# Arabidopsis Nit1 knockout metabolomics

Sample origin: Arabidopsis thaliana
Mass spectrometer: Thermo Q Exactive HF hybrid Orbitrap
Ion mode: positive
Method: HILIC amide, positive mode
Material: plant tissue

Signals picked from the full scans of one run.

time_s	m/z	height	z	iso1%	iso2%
427	412.1829	2.0e6	1	20	9
427	131.1293	1.7e6	-	-	-
427	332.1345	9.3e5	1	15	20
427	139.9149	8.5e5	-	-	-
427	492.1398	8.1e5	1	21	12
427	354.1187	7.6e5	1	21	-
428	229.1551	2.9e6	1	14	-
428	113.1075	7.8e5	-	-	-
429	186.1604	4.3e6	1	10	-
429	129.1216	4.4e6	1	5	-
429	335.0744	1.7e6	1	10	7
429	307.0795	6.1e5	-	-	-
430	342.1414	1.6e6	1	16	-
430	380.0972	7.7e5	1	14	-
430	180.0882	7.0e5	-	-	-
431	88.0759	5.2e6	-	-	-
431	263.0532	4.8e6	1	8	8
431	323.0800	1.4e6	-	-	-
431	113.1075	7.6e5	1	9	-
431	72.0809	7.2e5	-	-	-
432	325.1399	2.0e6	1	17	-
433	576.2296	8.6e5	1	28	-
433	386.1308	2.0e6	1	16	7
433	224.0777	1.7e6	1	8	11
434	84.0446	9.3e5	-	-	-
435	321.0952	3.6e6	1	12	5
435	282.1201	5.4e6	1	11	-
435	74.0966	3.9e6	-	-	-
435	338.1095	8.2e5	1	16	12
436	84.0445	9.6e5	-	-	-
436	217.1186	6.4e5	-	-	-
436	72.0809	1.2e6	-	-	-
436	130.0501	1.5e6	-	-	-
436	176.0111	1.3e6	-	-	-
437	88.0759	5.3e6	-	-	-
437	101.0421	3.1e6	1	5	5
437	174.0352	2.8e6	1	5	7
437	70.0653	1.8e6	-	-	-
437	118.0687	1.2e6	-	-	-
437	271.1513	6.7e5	-	-	-
438	158.0612	3.1e6	1	8	4
438	133.0320	1.7e6	1	3	-
438	123.0555	3.8e6	1	7	-
438	439.2193	1.1e6	1	18	-
438	74.0602	9.1e5	-	-	-
438	305.1212	7.0e5	1	14	-
438	102.0551	6.4e5	-	-	-
439	118.0653	1.4e6	-	-	-
439	250.1475	3.2e6	1	10	-
439	304.0798	1.6e6	1	12	7
439	288.1046	8.8e5	1	11	-
440	276.0598	8.9e5	-	-	-
440	259.1479	7.5e5	1	16	-
441	404.1557	2.6e6	1	20	4
441	103.0868	1.7e6	1	5	-
441	118.0653	1.4e6	-	-	-
441	309.0409	1.0e6	1	10	-
441	432.1870	7.3e5	1	20	-
441	348.1958	6.1e5	1	14	-
441	86.0602	2.5e6	1	4	-
441	409.1111	1.5e6	1	19	-
441	263.0531	1.5e6	1	7	7
442	118.0864	5.6e6	-	-	-
442	100.0759	5.5e6	-	-	-
442	74.0965	3.9e6	-	-	-
442	247.0791	9.0e5	1	7	-
443	141.0660	3.5e6	1	6	-
443	197.0326	2.5e6	1	6	9
443	191.1216	7.9e5	-	-	-
444	380.0781	2.2e6	1	15	11
444	364.1042	1.6e6	1	13	-
444	204.0562	9.2e5	-	-	-
444	156.1134	6.2e5	-	-	-
444	146.1653	4.6e6	-	-	-
444	194.1179	9.4e5	-	-	-
445	116.0708	6.6e5	-	-	-
445	244.0795	1.3e6	1	8	-
445	249.0374	9.9e5	-	-	-
446	88.0758	5.5e6	-	-	-
446	350.0866	1.2e6	1	11	-
446	196.0235	1.0e6	1	5	8
446	74.0602	8.5e5	-	-	-
446	319.1406	8.1e5	-	-	-
446	118.0653	1.2e6	-	-	-
447	184.0583	5.8e5	-	-	-
447	89.0712	2.2e6	1	5	-
447	130.0501	1.8e6	-	-	-
447	175.1192	7.5e5	-	-	-
448	131.1293	1.9e6	-	-	-
448	72.0445	6.7e5	-	-	-
448	89.0711	2.7e6	1	4	-
448	559.0957	9.4e5	1	22	13
448	575.0695	7.2e5	1	23	19
449	145.0796	1.1e6	-	-	-
449	118.0864	5.3e6	-	-	-
449	319.1005	3.5e6	1	11	-
449	118.0653	1.3e6	-	-	-
449	233.0635	1.2e6	-	-	-
450	323.0742	7.7e5	-	-	-
450	88.0759	5.0e6	-	-	-
450	74.0966	4.3e6	-	-	-
450	277.1222	1.3e6	1	10	-
450	233.0249	1.0e6	1	5	-
450	339.0481	6.8e5	1	15	-
450	188.1283	6.4e5	1	6	-
451	240.1268	3.4e6	1	9	4
451	452.0720	2.0e6	1	13	16
451	490.0279	1.1e6	1	17	20
451	474.0540	1.0e6	1	17	13
451	497.1299	9.6e5	1	17	12
451	512.0099	9.1e5	1	18	23
451	214.0778	5.9e5	-	-	-
451	469.0987	2.3e6	1	16	12
452	98.0602	1.7e6	1	7	-
452	160.1082	1.1e6	-	-	-
452	394.0972	8.5e5	1	16	-
453	98.0602	2.4e6	1	5	-
453	399.0694	1.2e6	-	-	-
453	146.1653	2.7e6	-	-	-
453	383.0954	2.2e6	1	15	-
453	160.0793	2.0e6	1	7	-
453	217.0508	1.6e6	1	3	-
453	182.0817	8.8e5	-	-	-
453	496.0359	6.9e5	1	20	-
454	291.1055	3.9e6	1	12	-
454	497.9943	2.3e6	1	14	21
454	236.1319	1.4e6	-	-	-
454	154.0952	9.1e5	-	-	-
454	258.1139	8.6e5	-	-	-
454	319.1006	6.8e5	-	-	-
454	90.9768	1.2e6	-	-	-
455	64.0160	2.9e6	-	-	-
455	236.0719	2.9e6	1	9	-
455	162.0504	2.3e6	-	-	-
455	158.9643	1.6e6	-	-	-
456	160.0347	5.0e6	1	6	-
456	362.0708	4.9e6	1	15	-
456	132.0479	4.7e6	-	-	-
456	226.9518	4.5e6	-	-	-
456	64.0161	3.8e6	1	2	-
456	72.0809	3.3e6	1	5	-
456	550.0080	2.8e6	1	17	17
456	184.0406	1.3e6	-	-	-
456	446.0225	1.3e6	-	-	-
456	348.0551	1.2e6	-	-	-
456	242.9856	1.1e6	-	-	-
456	617.9951	1.0e6	-	-	-
456	382.0763	7.7e5	-	-	-
456	200.0179	6.9e5	-	-	-
456	187.1135	3.9e6	1	8	-
456	221.0036	3.0e6	1	6	-
456	468.0046	2.2e6	1	12	12
456	168.0456	2.1e6	-	-	-
456	177.1563	2.0e6	-	-	-
456	157.1783	6.4e5	-	-	-
457	162.0585	5.5e6	1	8	5
457	218.0283	1.2e6	-	-	-
457	130.0864	5.3e6	-	-	-
457	138.0527	3.0e6	-	-	-
457	154.1679	1.9e6	-	-	-
457	114.0375	1.8e6	-	-	-
457	366.0658	1.1e6	-	-	-
458	276.0033	3.1e6	-	-	-
458	229.1550	3.0e6	1	14	-
458	182.0306	2.9e6	-	-	-
458	130.0323	1.5e6	-	-	-
458	128.0530	1.3e6	-	-	-
458	441.0683	1.2e6	-	-	-
458	696.1781	1.2e6	-	-	-
458	182.0789	1.1e6	-	-	-
458	424.0405	1.1e6	-	-	-
458	87.0265	1.1e6	-	-	-
458	319.1006	5.9e5	-	-	-
458	210.1104	5.8e5	-	-	-
458	72.0809	3.8e6	-	-	-
458	86.0602	1.3e6	-	-	-
458	162.1127	9.2e5	-	-	-
458	205.0685	6.3e5	-	-	-
458	158.0675	5.8e5	-	-	-
458	215.1394	2.7e6	-	-	-
458	217.0508	1.8e6	-	-	-
458	87.0442	1.4e6	-	-	-
458	148.0428	5.8e5	-	-	-
458	214.0999	5.7e5	-	-	-
459	213.0373	5.3e6	1	8	-
459	344.0838	4.1e6	1	15	-
459	160.0970	4.0e6	1	10	-
459	347.1318	4.0e6	1	14	-
459	240.0506	2.7e6	-	-	-
459	342.1764	2.2e6	1	15	-
459	130.0501	2.1e6	-	-	-
459	162.0407	2.0e6	-	-	-
459	81.0216	1.9e6	-	-	-
459	148.0595	1.8e6	-	-	-
459	240.0846	1.8e6	-	-	-
459	308.1223	1.8e6	-	-	-
459	364.0865	1.7e6	-	-	-
459	316.1607	1.7e6	-	-	-
459	212.0532	1.7e6	-	-	-
459	257.0635	1.6e6	-	-	-
